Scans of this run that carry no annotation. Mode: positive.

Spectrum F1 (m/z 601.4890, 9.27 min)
599.4324:100; 247.2302:87; 596.5881:87; 237.0703:86; 339.2522:86; 175.0277:83; 188.1486:81; 343.2409:80; 244.9502:77; 357.8285:77; 111.0743:75; 337.8876:72; 447.3954:70; 386.2245:69; 235.1491:67; 445.3664:66; 483.8251:66; 263.2534:64; 438.4992:64; 599.7538:63; 453.3658:61; 598.3863:61; 240.2832:59; 541.2240:59; 583.3560:59; 530.3583:58; 558.3937:56; 390.8492:55; 277.1885:53; 450.8125:53; 463.3561:53; 599.3643:52; 243.1239:50; 419.3570:50; 255.1202:48; 503.5133:48

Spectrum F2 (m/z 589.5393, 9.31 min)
473.3876:100; 587.4114:73; 319.2696:66; 459.3841:50; 501.4248:48; 443.3917:43; 573.5095:43; 232.1820:42; 487.4213:41; 237.1465:38; 294.2112:38; 474.3863:38; 102.0554:37; 159.0186:36; 278.2654:36; 98.0678:34; 177.1223:34; 228.1492:34; 496.3554:34; 131.0890:34; 133.0884:34; 156.9344:34; 163.1088:34; 543.2418:34; 587.2195:34; 249.1593:33; 473.3248:33; 563.0633:33; 307.2887:32; 420.8112:32; 517.3928:32; 184.0884:31; 222.1528:31; 265.2181:31; 179.0725:31; 284.2946:31

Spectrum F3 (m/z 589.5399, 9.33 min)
473.3879:100; 177.1273:37; 487.3979:34; 320.2764:33; 459.3840:33; 474.4023:30; 460.8331:28; 123.1187:28; 587.2040:26; 293.2260:24; 501.4377:24; 319.2447:23; 417.2900:23; 473.4727:23; 572.4841:23; 474.5187:22; 205.1204:22; 331.2389:22; 415.3428:22; 197.1047:21; 306.9398:21; 501.4205:21; 100.9375:21; 193.1996:20; 385.1106:20; 389.3282:20; 549.3006:20; 574.4994:20; 247.2607:20; 390.8339:20; 461.3898:20; 585.6753:20; 292.2156:19; 180.1087:19; 247.2342:19; 488.3990:19

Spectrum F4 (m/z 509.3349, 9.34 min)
109.1026:100; 312.8618:89; 123.1231:88; 251.1779:88; 507.3148:88; 123.0790:84; 282.3388:84; 129.0773:82; 238.9038:79; 392.8472:79; 142.0111:77; 245.2296:77; 91.0523:75; 215.1409:75; 460.1931:75; 111.0803:73; 140.0702:73; 218.1610:73; 507.4500:73; 231.2028:71; 364.8647:71; 450.0811:71; 162.1349:70; 242.2807:70; 360.1781:68; 370.9013:68; 443.3408:68; 133.0928:66; 353.1977:66; 476.3352:66; 140.1219:64; 180.1621:64; 370.8554:64; 443.3086:64; 343.0778:62; 434.8418:62

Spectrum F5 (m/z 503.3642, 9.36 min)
390.8515:100; 501.3873:99; 501.2649:97; 256.8919:85; 333.2291:80; 173.0185:77; 322.8698:77; 122.9822:72; 344.8564:69; 187.1189:66; 102.9532:65; 443.3175:63; 153.0606:61; 219.0404:61; 471.1000:61; 102.0655:59; 121.0692:58; 367.2467:58; 300.9301:55; 395.8051:55; 160.9702:54; 287.2279:54; 462.2650:54; 230.0723:53; 422.8164:53; 500.5212:53; 354.3352:51; 374.8527:51; 177.0853:49; 238.1427:49; 309.2787:49; 371.1625:49; 304.8609:47; 485.3295:47; 476.5618:46; 501.4449:46

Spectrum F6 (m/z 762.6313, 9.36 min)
184.0733:100; 391.3221:16; 744.5813:14; 760.6006:12; 185.0745:12; 522.5864:12; 522.6359:11; 185.0955:11; 439.2444:10; 403.3324:9; 510.2452:8; 139.0346:8; 405.3314:8; 523.3845:8; 104.1165:8; 417.3315:7; 757.4786:7; 161.8847:7; 759.4699:7; 216.9210:7; 392.3209:7; 424.8917:7; 548.7799:7; 693.4196:7; 316.8809:7; 259.2811:6; 292.3080:6; 492.8138:6; 133.0633:6; 243.1051:6; 378.2935:6; 422.3096:6; 523.6047:6; 226.9480:6; 240.1505:6; 270.9705:6

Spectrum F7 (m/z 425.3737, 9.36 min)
303.1242:100; 240.9232:94; 97.0623:89; 181.0888:79; 121.0954:76; 360.8697:74; 258.1042:73; 317.1818:73; 165.1313:69; 343.8486:64; 355.2153:64; 184.0744:61; 314.8738:60; 328.2105:60; 286.2281:59; 107.0873:57; 175.1144:57; 222.9053:57; 95.0842:56; 242.9377:54; 105.0702:51; 161.0938:50; 201.1452:50; 357.2003:49; 342.8353:47; 377.3590:47; 179.8317:46; 340.8725:44; 384.9241:44; 123.0395:43; 166.1369:43; 244.8912:41; 312.3422:41; 262.8888:40; 228.1883:39; 83.9108:37

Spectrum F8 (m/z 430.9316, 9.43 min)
226.9536:100; 158.9625:30; 300.8825:28; 429.2852:23; 122.0534:21; 322.8618:18; 416.3814:18; 265.1436:17; 228.9487:17; 123.0461:16; 186.0759:16; 301.8723:16; 368.8676:16; 368.2112:15; 227.2701:15; 85.8949:14; 244.0825:14; 289.2363:14; 391.3199:14; 429.3167:14; 334.1660:13; 150.0987:12; 159.1314:12; 160.8567:12; 278.8940:11; 399.1743:11; 415.3718:11; 429.3746:11; 248.1529:11; 160.9903:11; 428.3131:10; 210.0190:10; 341.1367:10; 225.7799:9; 303.1552:9; 428.2835:9

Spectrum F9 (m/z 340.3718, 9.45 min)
338.3386:100; 103.0479:85; 279.1175:79; 130.1234:74; 146.9991:71; 324.1629:71; 144.9356:67; 123.1164:65; 158.1470:64; 156.9640:61; 256.2512:61; 252.7748:56; 215.2196:53; 253.9331:47; 312.1659:42; 316.9829:41; 239.7619:39; 284.2798:39; 336.2367:35; 98.9992:29; 61.9419:26

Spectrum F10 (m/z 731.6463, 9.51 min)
377.3093:100; 158.9685:32; 378.2993:28; 226.9516:27; 109.1049:17; 522.5891:17; 255.1612:16; 472.3479:16; 212.0814:16; 552.8021:15; 597.5300:15; 531.3793:15; 207.9754:13; 445.3911:13; 620.9675:13; 159.1114:13; 618.7663:13; 593.5416:12; 306.1676:12; 329.2307:12; 474.8142:12; 590.7742:12; 459.4479:12; 191.0778:12; 392.3006:12; 627.7837:12; 729.5029:12; 172.1148:11; 400.9083:11; 107.0894:11; 319.2282:11; 391.3217:11; 560.4598:11; 574.7245:11; 603.7281:11; 286.8978:11

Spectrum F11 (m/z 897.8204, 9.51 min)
543.4712:100; 545.4954:51; 544.4833:34; 532.4774:25; 691.5412:17; 544.5589:16; 543.6008:15; 377.2122:13; 531.4745:13; 546.4877:12; 323.2693:12; 589.3542:11; 487.3779:11; 184.0825:11; 533.5016:11; 489.4431:10; 226.9536:10; 286.3230:10; 307.0867:10; 550.0009:10; 326.1175:9; 327.1056:9; 372.3432:9; 392.3246:9; 464.3320:9; 829.4332:9; 330.2632:9; 373.9063:9; 486.3382:9; 368.8678:9; 536.2625:9; 580.9760:9; 358.8368:9; 523.6265:9; 543.5836:9; 543.5671:8

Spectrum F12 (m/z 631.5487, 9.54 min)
226.9501:100; 403.3436:27; 445.3597:23; 158.9651:19; 629.4805:19; 122.9996:18; 240.9240:18; 223.1284:17; 587.4433:17; 95.0472:16; 432.4156:16; 493.2632:16; 227.1798:16; 430.9409:16; 598.3894:16; 386.7667:15; 531.4241:15; 165.0875:15; 375.3193:15; 628.3854:15; 305.1798:15; 417.3464:15; 503.3973:15; 629.4075:15; 47.0090:14; 517.4515:14; 613.5862:14; 207.1644:14; 294.9307:14; 347.2889:14; 515.4014:14; 629.5471:14; 151.1061:14; 389.3232:14; 390.3528:14; 495.3408:14

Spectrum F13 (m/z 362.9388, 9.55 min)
361.2445:100; 158.9657:57; 226.9503:55; 90.9744:47; 300.8794:45; 278.9047:43; 360.3212:42; 282.8667:30; 360.2910:28; 161.1388:27; 331.2530:27; 361.2865:26; 302.8706:25; 79.0967:24; 122.9773:23; 215.7769:23; 227.9594:23; 150.1031:21; 360.2419:20; 228.9541:20; 219.0721:19; 251.9881:19; 224.9436:18; 270.2305:18; 100.9354:18; 119.9774:17; 161.0101:17; 217.0902:17; 254.8081:17; 305.1968:16; 321.7865:16; 106.9780:16; 315.2116:13; 305.1343:12; 361.3371:9

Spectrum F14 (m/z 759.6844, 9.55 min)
184.0751:100; 391.3148:82; 392.3174:26; 198.9511:14; 744.6300:14; 185.0787:13; 209.0859:12; 522.5835:11; 391.3752:11; 389.2943:11; 186.0782:11; 275.2675:10; 703.4219:10; 175.1612:10; 393.3372:10; 633.2186:10; 390.8082:10; 522.3236:10; 56.0752:10; 292.2357:10; 352.8910:10; 184.0297:10; 560.7808:10; 578.5259:10; 192.0707:9; 420.8795:9; 504.3281:9; 187.1510:9; 390.3903:9; 558.3633:9; 158.9756:9; 251.1524:9; 405.3383:9; 425.1651:8; 737.6403:8; 561.4589:8

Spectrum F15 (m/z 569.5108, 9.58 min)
226.9532:100; 158.9606:55; 322.8557:39; 567.6125:35; 390.8490:32; 183.1426:32; 99.0887:31; 365.9075:30; 133.0920:29; 159.1168:28; 166.0783:28; 102.0215:28; 147.1154:28; 229.2141:28; 228.9613:27; 300.8858:27; 532.4581:26; 184.0775:26; 307.2757:26; 123.0376:25; 566.6465:25; 533.3439:25; 349.3126:24; 265.9738:24; 432.9178:24; 271.2362:23; 310.3362:23; 387.3042:23; 179.1448:23; 184.1369:22; 289.2539:22; 308.2592:22; 457.3248:22; 97.0723:21; 362.9398:21; 412.8363:21

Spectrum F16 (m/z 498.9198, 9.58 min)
497.4011:100; 158.9613:55; 226.9513:23; 157.1491:19; 496.5801:19; 322.8559:17; 155.9748:13; 344.8640:13; 300.9031:12; 479.2446:11; 213.0907:11; 172.1073:11; 90.9777:10; 404.8320:10; 305.2331:10; 307.2477:10; 324.8484:10; 324.8770:10; 189.0909:10; 279.3114:10; 495.5426:9; 153.0634:9; 159.1168:9; 198.2292:9; 361.1236:9; 372.2596:9; 478.5571:9; 130.0828:9; 163.0000:9; 497.2873:9; 269.3077:8; 220.2106:8; 353.1020:8; 480.4815:8; 497.2518:8; 344.8344:8

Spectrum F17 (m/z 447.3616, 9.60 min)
445.3236:100; 321.2713:77; 111.0410:72; 95.0146:68; 114.0552:63; 139.0751:63; 261.1322:59; 378.3338:59; 242.9118:57; 124.0475:55; 205.1270:55; 235.1276:55; 158.9610:53; 444.3649:52; 445.3880:52; 240.1418:51; 222.9037:49; 417.3712:49; 149.1481:48; 444.2809:47; 418.3729:44; 399.2430:43; 207.1023:40; 180.0855:36; 391.3214:36; 419.4472:33; 178.9905:31; 236.1134:31; 195.0981:28; 445.2538:25; 386.9248:23; 205.2096:19; 244.0862:15; 226.1690:13; 214.2678:8

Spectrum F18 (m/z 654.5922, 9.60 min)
311.2315:100; 652.5493:59; 518.4899:47; 651.4758:46; 518.4836:42; 473.3884:37; 135.1127:35; 133.0131:35; 143.9708:31; 239.2399:31; 297.2080:30; 460.7711:30; 573.4063:30; 620.9114:30; 267.2887:29; 121.0694:29; 144.1070:29; 269.1642:29; 419.3087:29; 403.3853:28; 611.5123:28; 121.1263:27; 512.4989:27; 223.0255:27; 474.3984:27; 179.1102:26; 500.4728:26; 177.1165:26; 177.1651:26; 482.8204:26; 303.1803:25; 450.3573:25; 532.4077:25; 237.1227:25; 289.1086:25; 452.8581:25

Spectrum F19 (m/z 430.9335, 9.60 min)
158.9658:100; 226.9605:29; 429.3264:29; 255.0507:17; 210.0945:16; 248.0753:15; 341.2882:15; 311.3037:13; 90.9673:12; 239.0523:12; 403.2233:12; 322.8635:11; 243.1180:11; 428.3217:11; 429.1780:11; 278.2956:10; 300.8734:10; 300.8950:10; 301.8972:10; 390.1109:10; 390.3819:9; 271.2134:4

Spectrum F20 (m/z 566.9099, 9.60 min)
226.9542:100; 158.9633:30; 390.8601:30; 497.4027:17; 261.2158:15; 95.0767:14; 165.1189:13; 132.0723:13; 52.9604:12; 170.1307:12; 207.1023:12; 530.8582:12; 279.2317:11; 147.0479:11; 111.1122:10; 312.9300:10; 391.8329:10; 448.3427:10; 499.3904:10; 283.9158:10; 313.2713:10; 498.4008:10; 178.1748:10; 362.9130:10; 436.4621:10; 465.5292:10; 161.1328:9; 247.2274:9; 282.3175:9; 393.2273:9; 510.5534:9; 546.4456:9; 550.5526:9; 463.3696:9; 477.3228:9; 491.3286:9

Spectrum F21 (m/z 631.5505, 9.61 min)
226.9504:100; 445.3671:88; 503.3990:53; 107.0505:49; 291.1168:47; 503.4516:47; 497.3774:43; 547.3894:43; 477.8442:39; 194.1273:38; 361.3110:38; 509.4518:38; 179.1901:38; 123.0099:37; 207.1080:37; 363.2729:37; 375.3272:37; 487.4277:37; 123.0266:36; 357.1110:36; 376.3911:36; 631.5468:36; 301.2171:35; 600.3633:35; 600.5388:34; 629.8842:34; 158.9691:34; 611.5123:34; 181.0821:33; 518.4249:33; 195.1342:32; 291.2762:32; 307.2791:32; 109.0948:31; 187.0459:31; 302.0666:31

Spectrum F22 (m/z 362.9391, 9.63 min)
361.2436:100; 158.9659:44; 226.9498:38; 123.0040:18; 262.2602:16; 230.1323:15; 219.9473:15; 235.0780:15; 278.9163:15; 102.9470:14; 104.9600:14; 176.9713:14; 179.1548:14; 226.9766:13; 300.8900:13; 361.1714:13; 361.2959:13; 360.3746:12; 159.9650:12; 300.9537:12; 293.2193:11; 302.8918:11; 361.3339:11; 257.0955:10; 122.9732:8; 282.8635:7

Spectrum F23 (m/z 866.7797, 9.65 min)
497.3935:100; 498.3951:48; 391.3125:36; 497.4700:29; 158.9658:27; 499.3994:26; 796.5662:25; 378.2784:19; 739.5490:17; 737.4833:16; 677.4023:15; 737.5659:15; 329.2520:14; 226.9529:14; 304.9856:14; 477.4124:14; 763.6959:14; 187.0643:14; 495.3633:14; 500.8879:14; 638.7805:13; 738.5070:13; 828.6022:13; 333.1416:13; 573.7949:13; 363.2679:13; 452.5482:13; 460.9829:13; 487.4081:13; 499.3070:13; 509.8719:13; 617.4886:13; 392.3305:12; 459.0895:12; 522.6245:12; 709.8236:12

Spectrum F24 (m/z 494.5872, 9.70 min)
242.2620:100; 357.1673:100; 344.8402:95; 212.8808:88; 172.1169:86; 427.2751:86; 475.3417:86; 491.5242:86; 400.8660:80; 490.4541:80; 122.9488:79; 194.1181:79; 156.9341:75; 193.0972:73; 228.2358:73; 334.8926:73; 338.9252:73; 231.0710:68; 233.0853:68; 364.8759:68; 382.8351:68; 241.9093:64; 257.2706:64; 342.8383:64; 158.9882:63; 451.3936:61; 220.9449:59; 453.2838:59; 492.5491:59; 67.9526:57; 158.9618:57; 332.8711:57; 90.9706:55; 219.9323:55; 361.1974:55; 383.8239:55

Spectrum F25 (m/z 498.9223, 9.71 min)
226.9512:100; 158.9634:62; 497.3830:40; 172.1141:27; 497.4096:27; 496.5733:26; 322.8607:26; 495.5687:24; 478.4934:21; 183.9982:18; 193.1246:18; 130.1546:17; 258.2119:16; 369.1452:15; 186.1377:15; 264.2629:15; 135.1234:14; 148.1170:14; 298.9181:14; 300.9220:14; 159.9610:14; 180.1831:14; 301.8954:14; 344.8472:13; 432.3569:13; 496.3050:13; 323.8546:13; 434.3353:13; 279.1336:12; 283.0270:12; 326.3640:12; 90.9914:12; 122.9839:12; 317.2762:12; 433.3290:12; 479.4420:12

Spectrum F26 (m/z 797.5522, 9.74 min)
184.0758:100; 737.5069:86; 738.5054:65; 226.9590:62; 405.3524:51; 287.1399:50; 650.7755:50; 616.8018:49; 349.2184:46; 572.5712:43; 794.8533:42; 190.1387:42; 158.9733:41; 408.3103:41; 595.4798:41; 104.1103:40; 260.0944:40; 427.2672:40; 584.3826:40; 286.3196:39; 359.2468:38; 738.5649:38; 185.0925:37; 665.4138:37; 672.7269:37; 795.5233:37; 419.3567:36; 663.1232:36; 239.1160:36; 276.0898:36; 558.8574:36; 588.7632:36; 269.0034:35; 487.3464:35; 663.4201:35; 90.9764:34

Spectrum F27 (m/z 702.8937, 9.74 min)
226.9525:100; 362.9233:44; 158.9657:20; 228.9544:19; 309.2012:15; 699.6237:15; 543.7185:14; 391.3237:13; 457.1997:13; 202.2008:12; 262.2698:12; 124.9433:12; 239.1405:12; 557.4529:12; 535.7783:12; 197.0545:11; 498.8873:11; 529.3180:11; 553.4377:11; 585.8158:11; 157.1585:11; 431.3414:11; 518.5189:11; 529.4155:11; 363.2790:11; 700.3925:11; 585.5175:11; 319.2703:10; 475.4070:10; 527.6177:10; 532.8644:10; 179.1175:10; 413.1981:10; 571.5253:10; 466.5359:10; 545.4908:10

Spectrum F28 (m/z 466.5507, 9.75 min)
242.2824:100; 421.0147:100; 240.2333:93; 463.3335:83; 420.3989:80; 243.2845:78; 270.3289:75; 458.7911:75; 360.6803:73; 388.7361:73; 172.1093:70; 214.2553:70; 179.1601:68; 182.2041:67; 230.2650:67; 270.2995:65; 123.1143:62; 182.1799:62; 189.0109:62; 362.3133:62; 295.3099:60; 361.8480:60; 464.5166:60; 130.9864:58; 338.8779:58; 397.1584:57; 155.1832:55; 240.2733:55; 294.3063:55; 381.1490:55; 406.4443:55; 442.2155:55; 168.1751:52; 181.1215:52; 420.4638:52; 421.4663:52

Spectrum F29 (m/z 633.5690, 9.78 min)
226.9527:100; 445.3584:33; 631.5364:25; 227.9610:22; 431.3648:20; 475.4044:19; 362.9277:18; 347.3024:18; 475.4499:18; 305.2380:17; 149.0967:16; 306.2057:16; 432.3625:16; 405.3725:14; 433.3485:14; 534.4496:14; 446.3997:14; 158.9599:13; 357.2527:13; 589.4698:13; 161.0988:13; 403.3003:12; 461.3886:12; 514.8091:12; 531.4615:12; 207.1391:12; 333.2760:12; 456.7752:12; 109.1048:12; 166.2163:12; 226.1265:12; 278.2085:12; 631.4461:12; 137.0536:11; 319.2528:11; 555.5821:11

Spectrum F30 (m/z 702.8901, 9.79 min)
226.9495:100; 188.0365:22; 445.3663:19; 362.9176:18; 173.0733:17; 635.3333:16; 557.4724:16; 144.1040:15; 226.9854:15; 699.4111:15; 294.9569:15; 518.4995:15; 543.4631:15; 431.3378:15; 550.7422:15; 135.0060:14; 305.2358:14; 517.0671:14; 226.0966:14; 643.4930:14; 228.9697:14; 565.7745:14; 699.3060:14; 158.9668:13; 279.1312:13; 185.0765:13; 529.4219:13; 221.1024:13; 325.1486:13; 383.8987:13; 211.1037:12; 419.3291:12; 406.8136:12; 172.0390:12; 561.4980:12; 571.4924:12

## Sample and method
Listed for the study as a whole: Acropora yongei, Pocillopora damicornis, Bryopsis, Halimeda
Instrument: maXis
Run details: method: maXis instrument
Dataset: coral-algae laboratory interaction experiments
